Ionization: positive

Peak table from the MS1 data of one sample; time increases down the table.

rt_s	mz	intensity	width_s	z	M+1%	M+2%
317	115.968	1.4e1	7	-	-	-
317	592.059	4.7e1	4	-	-	-
317	590.091	2.3e1	4	-	-	-
317	469.051	2.0e1	6	-	-	-
318	522.262	4.4e1	4	-	-	-
318	956.275	2.7e1	3	-	-	-
318	112.014	1.8e1	3	-	-	-
318	1321.311	1.6e1	3	-	-	-
318	383.142	7.5e0	5	-	-	-
319	100.510	1.1e1	12	-	-	-
320	102.016	7.1e0	5	-	-	-
321	351.078	3.6e1	4	-	-	-
321	284.078	1.8e1	4	-	-	-
321	402.252	1.8e1	3	-	-	-
321	110.024	1.3e1	3	-	-	-
321	948.126	8.1e0	5	-	-	-
321	114.974	5.5e0	5	-	-	-
322	520.234	3.3e1	8	-	-	-
322	143.959	7.6e0	7	-	-	-
322	159.965	7.1e0	6	-	-	-
323	169.976	1.0e1	6	-	-	-
323	102.094	9.1e0	8	-	-	-
324	837.268	1.7e1	4	-	-	-
324	185.112	1.2e1	3	-	-	-
324	110.020	1.4e1	6	-	-	-
324	639.218	1.0e1	4	-	-	-
325	111.984	2.3e1	10	-	-	-
325	114.968	1.1e1	5	-	-	-
325	145.937	1.5e1	3	-	-	-
325	565.150	6.0e0	4	-	-	-
326	112.017	2.4e1	7	-	-	-
326	158.001	1.3e1	5	-	-	-
326	823.253	5.1e0	3	-	-	-
327	492.131	1.3e1	5	-	-	-
327	554.075	9.1e0	4	-	-	-
329	112.965	1.1e1	10	-	-	-
329	141.962	4.6e1	13	-	-	-
329	156.967	8.1e0	7	-	-	-
330	771.212	3.4e1	6	-	-	-
330	114.973	7.1e0	5	-	-	-
